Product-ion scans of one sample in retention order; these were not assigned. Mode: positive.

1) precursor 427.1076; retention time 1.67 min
mz_values: [91.9266, 94.0658, 119.0615, 152.0726, 172.9807, 183.0249, 212.1181, 213.1239, 298.1183, 299.1251, 324.6921, 392.9329]
intensity_values: [4, 7, 5, 4, 3, 3, 100, 21, 35, 6, 3, 3]

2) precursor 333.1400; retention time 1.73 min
mz_values: [146.0616, 157.0772, 158.0620, 159.0936, 175.0886, 188.0705, 189.0746, 205.0999, 287.1415, 315.1382]
intensity_values: [15, 8, 6, 10, 6, 100, 7, 15, 10, 31]

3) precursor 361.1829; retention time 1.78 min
mz_values: [57.0705, 86.0724, 305.1597, 361.1829]
intensity_values: [3, 2, 4, 100]

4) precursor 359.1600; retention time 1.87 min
mz_values: [102.0921, 146.1193, 151.0401, 159.0671, 207.0671, 225.1041, 266.1176, 267.1166, 282.1114, 283.1148, 285.1274, 296.1292, 323.0572, 359.1604]
intensity_values: [21, 20, 12, 6, 7, 5, 23, 16, 100, 22, 17, 6, 8, 24]

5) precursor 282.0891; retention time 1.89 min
mz_values: [92.0494, 108.0443, 109.0477, 122.0712, 124.0870, 125.0906, 158.0066, 159.0102, 204.0439, 205.0469, 206.0388, 207.0425, 213.1134, 282.0893]
intensity_values: [14, 29, 9, 5, 69, 19, 44, 10, 7, 12, 100, 22, 8, 42]

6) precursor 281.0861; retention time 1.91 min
mz_values: [92.0494, 93.0526, 108.0443, 109.0477, 124.0870, 125.0906, 156.0112, 157.0148, 158.0066, 204.0437, 205.0468, 206.0389, 214.1167, 281.0863]
intensity_values: [24, 9, 42, 17, 89, 33, 28, 27, 48, 61, 68, 100, 9, 91]

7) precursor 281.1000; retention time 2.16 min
mz_values: [60.0811, 61.0845, 178.0415, 180.0210, 181.0244, 182.0178, 222.0314, 223.0349, 224.0284]
intensity_values: [100, 3, 2, 65, 7, 14, 79, 13, 22]

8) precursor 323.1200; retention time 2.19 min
mz_values: [50.9496, 58.0658, 81.0703, 102.0920, 123.1176, 202.1090, 215.1535, 281.2101, 289.9970, 323.1219]
intensity_values: [2, 2, 3, 2, 4, 4, 2, 2, 2, 100]

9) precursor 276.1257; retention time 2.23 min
mz_values: [55.9348, 132.0131, 154.1245, 169.9349, 183.9122, 201.9228, 212.1138, 213.9225, 230.1238, 231.9325, 236.9420, 254.9138, 258.1154, 276.1253]
intensity_values: [10, 12, 8, 8, 18, 12, 9, 100, 8, 29, 15, 7, 10, 45]

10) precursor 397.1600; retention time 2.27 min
mz_values: [361.1833, 397.1595]
intensity_values: [3, 100]

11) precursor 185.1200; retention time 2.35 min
mz_values: [55.9348, 84.9596, 102.9701, 105.9348, 117.9797, 120.9822, 123.9453, 128.9507, 143.9968, 146.9615, 162.0094, 163.0047, 163.9400, 181.9534]
intensity_values: [23, 100, 21, 14, 11, 11, 21, 16, 17, 14, 17, 15, 31, 19]

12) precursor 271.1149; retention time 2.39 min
mz_values: [58.0658, 81.0705, 85.0292, 111.0813, 123.1181, 213.1145, 271.1144]
intensity_values: [1, 1, 2, 1, 1, 1, 100]

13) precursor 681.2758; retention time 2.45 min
mz_values: [102.0560, 110.0724, 152.0704, 153.0751, 224.1066, 266.1209, 267.1121, 284.1318, 285.1223, 286.1271, 301.1584, 411.1624, 429.1651, 430.1685]
intensity_values: [11, 13, 100, 9, 22, 15, 42, 17, 89, 23, 13, 17, 81, 27]

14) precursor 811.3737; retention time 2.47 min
mz_values: [86.0968, 110.0712, 130.0669, 159.0935, 165.0798, 169.0766, 184.0734, 195.0884, 240.7937, 296.1541, 306.1264, 324.1504, 454.7920, 606.8769]
intensity_values: [8, 100, 7, 29, 7, 8, 67, 6, 7, 24, 6, 30, 6, 8]

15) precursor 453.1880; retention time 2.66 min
mz_values: [66.8901, 115.0403, 142.0512, 152.0724, 172.0634, 186.0411, 291.1017, 377.2238, 453.1870]
intensity_values: [6, 34, 7, 7, 8, 12, 28, 9, 100]

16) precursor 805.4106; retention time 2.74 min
mz_values: [86.0964, 125.0011, 130.0665, 131.0824, 159.0794, 159.0935, 170.0616, 173.1299, 184.0733, 201.1254, 216.1047, 228.1003, 246.1100, 316.1327]
intensity_values: [24, 3, 5, 2, 6, 23, 5, 6, 100, 3, 6, 3, 3, 3]

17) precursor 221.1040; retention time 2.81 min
mz_values: [72.0817, 80.0305, 90.9767, 121.0996, 131.0501, 154.0883, 174.0646, 174.9845, 175.0295, 176.9810, 194.9939, 198.0035, 199.9966, 205.1331]
intensity_values: [4, 3, 38, 4, 5, 4, 4, 27, 6, 65, 8, 21, 100, 4]

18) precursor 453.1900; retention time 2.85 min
mz_values: [57.0340, 67.0510, 75.0448, 93.0551, 133.0350, 146.0441, 377.9388, 413.2740, 453.1857]
intensity_values: [6, 5, 8, 19, 6, 6, 7, 13, 100]

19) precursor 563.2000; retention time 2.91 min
mz_values: [62.9015, 65.0774, 89.0599, 110.0134, 119.0545, 128.8856, 133.0872, 460.3772, 527.2333, 563.1985]
intensity_values: [3, 3, 5, 3, 3, 2, 2, 4, 4, 100]

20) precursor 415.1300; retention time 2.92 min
mz_values: [95.0781, 191.9812, 314.9889, 347.8589, 375.8564, 381.9130, 401.3793, 415.1267]
intensity_values: [5, 5, 6, 17, 12, 6, 6, 100]

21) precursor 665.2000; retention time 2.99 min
mz_values: [323.0986, 333.0247, 333.0620, 334.0645, 335.0662, 355.0451, 355.1255]
intensity_values: [9, 4, 100, 16, 3, 10, 11]

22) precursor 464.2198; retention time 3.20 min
mz_values: [81.0704, 123.1174, 159.1178, 202.1100, 203.0729, 253.1948, 254.2001, 271.2093, 288.1584, 289.1678, 297.1224, 298.1256, 447.2378, 464.2191]
intensity_values: [4, 5, 4, 5, 18, 49, 5, 14, 37, 5, 100, 24, 27, 95]

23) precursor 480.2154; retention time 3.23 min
mz_values: [105.9379, 202.1103, 228.0825, 285.1259, 392.2057, 393.2055, 418.9041, 452.2182, 453.2310, 480.2118]
intensity_values: [6, 11, 8, 12, 40, 9, 7, 100, 40, 82]

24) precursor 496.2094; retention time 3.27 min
mz_values: [166.0882, 194.0833, 225.0808, 226.0881, 228.0910, 243.1128, 255.1162, 285.1227, 286.1288, 301.1228, 303.1326, 304.1422, 315.1348, 496.2137]
intensity_values: [25, 10, 6, 7, 8, 60, 20, 75, 8, 21, 100, 21, 10, 9]

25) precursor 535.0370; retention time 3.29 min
mz_values: [95.9364, 107.8822, 133.0759, 142.0699, 181.2255, 188.0738, 189.0791, 293.9626, 301.9833, 302.9872, 303.9953, 347.9705, 348.9753, 535.0449]
intensity_values: [5, 5, 5, 5, 6, 100, 9, 7, 20, 97, 6, 9, 45, 22]

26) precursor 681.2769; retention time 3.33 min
mz_values: [55.9510, 152.0725, 162.0801, 190.0883, 205.1002, 253.1001, 299.1378, 300.1469, 301.1209, 429.1738, 514.1870, 515.2526, 632.1016, 649.2587]
intensity_values: [4, 9, 8, 9, 33, 7, 100, 23, 8, 44, 7, 7, 6, 9]

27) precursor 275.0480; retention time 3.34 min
mz_values: [86.0063, 99.9878, 117.9987, 132.0113, 144.0443, 145.0497, 157.0512, 210.9537, 211.9303, 211.9865, 229.9378, 229.9965, 252.9539, 275.0519]
intensity_values: [2, 10, 8, 16, 100, 10, 3, 2, 11, 7, 11, 4, 9, 4]

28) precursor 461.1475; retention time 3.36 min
mz_values: [81.0703, 99.0450, 119.0867, 123.1179, 131.0028, 149.0132, 202.1091, 225.0460, 328.8415, 341.1056, 342.1135, 397.1378, 415.1424, 416.1447]
intensity_values: [3, 2, 3, 3, 9, 3, 3, 4, 2, 37, 8, 3, 100, 26]

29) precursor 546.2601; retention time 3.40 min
mz_values: [119.0869, 197.0807, 198.0867, 237.1135, 238.1164, 310.8839, 405.9795]
intensity_values: [3, 100, 16, 6, 4, 4, 4]

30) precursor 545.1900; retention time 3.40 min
mz_values: [81.0706, 151.1131, 184.0748, 197.0808, 202.1103, 261.9394, 305.9183, 330.3273, 358.9201, 545.1882]
intensity_values: [4, 6, 4, 100, 5, 4, 4, 4, 3, 67]

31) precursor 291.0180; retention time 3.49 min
mz_values: [55.9348, 132.0656, 133.0648, 134.0683, 160.0603, 183.0110, 194.0030, 210.0005, 223.9791, 224.0163, 225.0460, 228.0115, 268.0017, 286.0130]
intensity_values: [15, 42, 100, 12, 73, 14, 13, 12, 7, 13, 8, 10, 35, 12]

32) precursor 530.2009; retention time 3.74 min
mz_values: [154.9322, 172.9427, 190.9532, 195.9588, 213.9693, 327.1625, 345.1730, 363.1841, 407.1191, 425.1303, 426.1343, 443.1411, 444.1440, 445.1416]
intensity_values: [11, 39, 35, 31, 24, 8, 9, 7, 15, 34, 10, 100, 28, 7]

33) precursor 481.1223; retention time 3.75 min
mz_values: [81.0704, 121.1025, 123.1180, 142.9400, 145.0513, 164.9225, 184.0752, 199.1139, 202.1094, 255.1758, 270.1968, 271.2050, 407.0071, 464.2915]
intensity_values: [10, 29, 10, 7, 5, 32, 7, 11, 10, 7, 100, 25, 5, 7]

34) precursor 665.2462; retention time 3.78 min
mz_values: [101.0234, 172.0782, 187.0864, 188.0708, 205.0973, 233.0915, 315.1013, 315.1383, 316.1048, 316.1419, 333.1071, 443.1448, 511.1979, 529.2077]
intensity_values: [18, 16, 18, 57, 33, 48, 100, 93, 17, 18, 32, 41, 23, 15]

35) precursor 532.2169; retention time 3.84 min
mz_values: [154.9320, 172.9426, 190.9532, 195.9588, 213.9690, 347.1889, 365.2062, 427.1461, 428.1571, 445.1566, 446.1584, 447.1652, 486.1828, 487.1956]
intensity_values: [27, 100, 82, 82, 71, 9, 7, 26, 8, 68, 20, 7, 20, 7]

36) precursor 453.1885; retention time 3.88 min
mz_values: [76.0401, 81.0705, 84.0815, 123.1180, 143.0955, 145.0513, 202.1099, 413.2720, 453.1886]
intensity_values: [6, 19, 5, 18, 7, 6, 9, 16, 100]

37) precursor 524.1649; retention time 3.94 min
mz_values: [81.0704, 95.0861, 130.9665, 148.9769, 164.9218, 202.1096, 210.9265, 228.9345, 254.2063, 255.2099, 256.2159, 326.1354, 424.1061, 425.1077]
intensity_values: [5, 5, 61, 100, 5, 12, 21, 22, 20, 44, 6, 5, 19, 5]

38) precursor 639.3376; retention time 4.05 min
mz_values: [81.0706, 147.1176, 171.1179, 173.1347, 242.9658, 253.1945, 254.1988, 271.2047, 409.2790, 427.2903, 445.3036, 447.2371, 448.2466, 470.9514]
intensity_values: [3, 6, 4, 11, 3, 100, 23, 37, 4, 5, 4, 20, 5, 3]

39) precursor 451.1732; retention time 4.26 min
mz_values: [81.0702, 84.0809, 94.0361, 119.0550, 123.1177, 169.0464, 202.1100, 370.1420, 451.1726]
intensity_values: [1, 1, 1, 1, 2, 1, 1, 1, 100]

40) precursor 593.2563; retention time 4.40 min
mz_values: [124.0757, 180.0800, 180.1018, 184.0760, 229.9673, 303.1691, 344.1783, 454.2623, 455.2750, 472.2733, 473.2859, 552.2303, 553.2455, 570.2528]
intensity_values: [7, 4, 100, 7, 4, 33, 5, 9, 4, 18, 5, 10, 4, 5]

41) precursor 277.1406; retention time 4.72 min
mz_values: [55.9348, 124.0871, 149.0251, 156.0112, 169.9328, 183.9123, 201.9227, 203.9384, 204.0439, 213.9226, 214.9261, 231.9328, 236.9382, 277.1445]
intensity_values: [10, 4, 6, 4, 6, 15, 12, 7, 9, 100, 6, 23, 18, 5]

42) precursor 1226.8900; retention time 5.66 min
mz_values: [81.0707, 86.0964, 125.0013, 146.9818, 184.0508, 184.0734, 185.0775, 597.4836, 780.5504]
intensity_values: [2, 20, 2, 27, 3, 100, 4, 4, 4]

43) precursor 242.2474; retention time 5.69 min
mz_values: [55.0547, 57.0703, 69.0701, 70.0654, 71.0858, 81.0708, 83.0856, 84.0808, 85.1011, 95.0853, 97.1011, 142.1610, 224.2367, 242.2513]
intensity_values: [9, 8, 14, 13, 5, 3, 13, 15, 4, 4, 9, 6, 4, 100]

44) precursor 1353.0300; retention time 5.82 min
mz_values: [86.0964, 124.9999, 146.9818, 184.0733, 185.0770]
intensity_values: [10, 3, 12, 100, 4]

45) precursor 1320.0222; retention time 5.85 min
mz_values: [69.0706, 81.0705, 86.0964, 95.0862, 146.9818, 184.0759, 542.4902, 543.5042, 663.2657, 666.4974, 667.4957, 725.5563, 726.5751, 780.5626]
intensity_values: [4, 4, 69, 4, 100, 13, 35, 6, 4, 15, 12, 20, 14, 5]

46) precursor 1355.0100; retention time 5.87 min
mz_values: [71.0863, 81.0698, 86.0964, 95.0863, 125.0000, 146.9818, 184.0734, 185.0768, 597.4849, 598.5014, 721.4916, 780.5497, 781.5547]
intensity_values: [2, 3, 22, 3, 3, 46, 100, 9, 6, 2, 2, 5, 3]

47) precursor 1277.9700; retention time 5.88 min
mz_values: [71.0734, 81.0707, 86.0964, 95.0860, 123.1177, 146.9818, 147.9866, 184.0733, 516.8793, 597.4953, 780.5526, 781.5652]
intensity_values: [2, 3, 37, 3, 2, 100, 2, 51, 2, 3, 3, 3]

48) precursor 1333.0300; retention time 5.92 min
mz_values: [57.0705, 86.0964, 146.9818, 184.0734, 185.0789, 597.4958, 721.4789]
intensity_values: [2, 25, 46, 100, 3, 5, 3]

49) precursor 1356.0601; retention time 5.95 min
mz_values: [86.0964, 124.9999, 146.9818, 184.0734, 185.0771]
intensity_values: [10, 2, 13, 100, 6]

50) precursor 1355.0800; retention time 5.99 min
mz_values: [86.0964, 146.9818, 184.0734, 185.0776, 758.5710]
intensity_values: [11, 14, 100, 4, 3]

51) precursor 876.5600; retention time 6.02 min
mz_values: [57.0706, 67.0551, 81.0707, 86.0964, 95.0861, 125.0006, 146.9818, 184.0733, 185.0784, 398.7315, 625.5262, 626.5222, 787.3307]
intensity_values: [2, 3, 4, 34, 3, 3, 61, 100, 3, 2, 4, 4, 3]

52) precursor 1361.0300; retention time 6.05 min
mz_values: [71.0863, 81.0705, 86.0964, 95.0860, 146.9818, 148.9866, 184.0733, 413.1566, 597.4951, 598.5052, 721.4785, 780.5609, 782.5563, 938.4346]
intensity_values: [3, 4, 48, 5, 100, 2, 40, 2, 5, 3, 3, 3, 2, 2]

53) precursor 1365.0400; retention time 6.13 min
mz_values: [69.0702, 81.0703, 86.0964, 95.0858, 109.1025, 114.1556, 146.9818, 184.0733, 185.0788, 287.3215, 321.7996, 362.0049, 363.2745]
intensity_values: [3, 4, 49, 4, 5, 3, 100, 67, 4, 3, 3, 3, 3]

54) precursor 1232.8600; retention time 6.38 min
mz_values: [86.0963, 125.0007, 146.9818, 184.0733, 185.0794]
intensity_values: [12, 3, 14, 100, 5]

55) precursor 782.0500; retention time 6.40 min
mz_values: [57.0702, 67.0545, 71.0857, 81.0699, 86.0964, 87.0996, 95.0854, 124.9998, 146.9817, 184.0733, 185.0767, 598.4880, 599.4964, 722.4817]
intensity_values: [3, 3, 3, 5, 34, 3, 5, 4, 58, 100, 4, 7, 5, 3]

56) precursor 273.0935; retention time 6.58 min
mz_values: [97.9864, 150.1040, 203.1455, 273.0938]
intensity_values: [1, 1, 2, 100]

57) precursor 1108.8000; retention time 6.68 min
mz_values: [86.0963, 109.1017, 146.9818, 198.2552, 285.0188, 430.0536, 597.4938, 996.7906]
intensity_values: [52, 5, 100, 4, 5, 5, 10, 6]

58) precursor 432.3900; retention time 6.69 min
mz_values: [57.0706, 69.0704, 90.9774, 154.8045, 164.0833, 165.0908, 166.0944, 167.0719, 167.0991, 171.8678, 205.1236, 206.1285, 216.9544, 432.3871]
intensity_values: [3, 3, 2, 2, 39, 100, 61, 9, 15, 2, 4, 13, 2, 54]

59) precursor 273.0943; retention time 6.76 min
mz_values: [106.0873, 135.8361, 150.1044, 203.1443, 233.1673, 273.0936]
intensity_values: [2, 1, 7, 2, 1, 100]

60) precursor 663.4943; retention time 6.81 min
mz_values: [58.9039, 144.0790, 184.0756, 247.8349, 278.2871, 327.2314, 450.0829, 663.4937]
intensity_values: [2, 2, 11, 2, 3, 4, 3, 100]

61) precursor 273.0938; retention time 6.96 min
mz_values: [54.0045, 150.1045, 185.0743, 188.2302, 273.0937]
intensity_values: [1, 5, 1, 1, 100]

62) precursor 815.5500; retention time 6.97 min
mz_values: [57.0706, 60.0815, 69.0706, 83.0862, 86.0964, 125.0013, 146.9818, 184.0733, 185.0769, 757.5267]
intensity_values: [4, 3, 4, 4, 21, 3, 25, 100, 9, 3]

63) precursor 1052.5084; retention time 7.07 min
mz_values: [54.9644, 57.0707, 71.0492, 81.0704, 86.0964, 146.9817, 216.0784, 250.9537, 334.7322, 597.4921, 886.5887]
intensity_values: [3, 4, 4, 5, 33, 100, 4, 4, 4, 12, 5]

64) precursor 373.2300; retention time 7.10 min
mz_values: [79.0643, 84.8799, 90.9765, 94.0765, 167.9409, 210.8534, 327.2264, 328.2344, 367.9510]
intensity_values: [6, 6, 96, 6, 7, 6, 100, 13, 7]

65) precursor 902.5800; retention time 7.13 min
mz_values: [86.0964, 146.9817, 184.0761, 295.2249, 513.9502, 834.6270]
intensity_values: [52, 100, 33, 7, 8, 8]

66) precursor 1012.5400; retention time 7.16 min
mz_values: [54.9524, 86.0965, 131.0870, 146.9816, 507.3794, 521.0967, 951.9139]
intensity_values: [4, 48, 5, 100, 6, 7, 6]

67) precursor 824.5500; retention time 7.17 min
mz_values: [86.0964, 125.0004, 143.1187, 146.9819, 162.9574, 183.9688, 184.0733, 185.0786, 275.9181, 452.7657, 555.0855, 641.5037, 657.1068, 726.9799]
intensity_values: [25, 3, 3, 16, 13, 2, 100, 8, 2, 2, 3, 2, 2, 3]

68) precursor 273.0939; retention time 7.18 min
mz_values: [142.0468, 144.8995, 150.1039, 227.1707, 273.0937]
intensity_values: [1, 1, 2, 1, 100]

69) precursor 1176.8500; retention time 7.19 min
mz_values: [71.0861, 81.0706, 86.0964, 125.0013, 146.9817, 184.0734, 185.0785, 216.2581, 390.8582]
intensity_values: [3, 4, 36, 5, 52, 100, 6, 3, 3]

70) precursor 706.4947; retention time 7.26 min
mz_values: [57.0703, 184.0732, 327.0768, 383.1403, 439.2028, 440.2064, 495.2656, 496.2688, 551.3283, 552.3319, 607.3900, 608.3932, 663.4526, 664.4557]
intensity_values: [15, 11, 11, 29, 53, 16, 100, 37, 63, 23, 60, 29, 32, 18]

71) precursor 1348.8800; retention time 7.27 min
mz_values: [86.0972, 95.9286, 146.9816, 662.9385, 685.4349, 686.4384, 687.4422, 1195.9836, 1247.2496, 1313.3542, 1338.2109]
intensity_values: [10, 2, 19, 3, 100, 73, 20, 3, 3, 3, 3]

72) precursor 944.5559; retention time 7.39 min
mz_values: [67.0547, 69.1022, 71.0861, 81.0704, 86.0964, 91.9287, 95.0861, 109.1018, 146.9817, 188.8797, 625.5269, 626.5219, 629.3239, 749.5131]
intensity_values: [3, 2, 3, 4, 42, 2, 4, 4, 100, 2, 10, 3, 2, 4]

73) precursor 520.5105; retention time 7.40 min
mz_values: [57.0705, 67.0549, 69.0700, 79.0550, 81.0706, 83.0862, 93.0706, 95.0862, 121.1023, 264.2722, 280.2623, 502.4983, 503.5114, 520.5173]
intensity_values: [27, 39, 44, 26, 35, 28, 26, 30, 26, 41, 77, 100, 42, 73]

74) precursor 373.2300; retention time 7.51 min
mz_values: [60.0215, 63.0561, 90.9766, 201.1316, 263.7736, 327.2267, 328.2334, 345.2141]
intensity_values: [5, 6, 100, 6, 7, 95, 13, 6]

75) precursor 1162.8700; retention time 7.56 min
mz_values: [81.0706, 86.0964, 125.0010, 146.9816, 184.0733, 185.0793, 809.8599]
intensity_values: [2, 24, 3, 35, 100, 6, 2]

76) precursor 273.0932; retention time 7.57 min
mz_values: [90.9567, 145.0936, 150.1040, 273.0937]
intensity_values: [1, 2, 2, 100]

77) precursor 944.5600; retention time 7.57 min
mz_values: [57.0705, 81.0706, 85.1019, 86.0964, 95.0858, 109.1025, 146.9818, 147.9873, 181.8079, 449.4562, 625.4315, 625.5273, 749.5225, 776.2599]
intensity_values: [4, 4, 3, 40, 3, 3, 100, 4, 3, 4, 3, 15, 3, 3]

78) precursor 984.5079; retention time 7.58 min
mz_values: [81.0702, 86.0965, 95.0862, 146.9817, 205.8770, 229.8571, 310.2240, 514.5991, 597.4891, 598.4777, 621.9929, 721.4861, 780.5707, 781.5655]
intensity_values: [4, 44, 5, 100, 3, 3, 3, 3, 10, 4, 3, 4, 12, 5]

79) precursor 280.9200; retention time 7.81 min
mz_values: [84.9605, 113.9636, 206.8918, 208.8835, 213.8885, 218.8676, 229.9039, 231.8991, 234.8830, 236.8778, 241.8832, 249.9138, 257.9028, 259.8937]
intensity_values: [8, 11, 8, 41, 23, 17, 16, 100, 10, 61, 49, 10, 9, 62]

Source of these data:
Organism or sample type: Homo sapiens
Mass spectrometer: Q Exactive
Preparation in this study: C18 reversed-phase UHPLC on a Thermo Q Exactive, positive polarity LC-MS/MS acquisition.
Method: C18 RP-UHPLC, positive mode, Q Exactive
Material: blood plasma
Data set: ONR HumanStudy
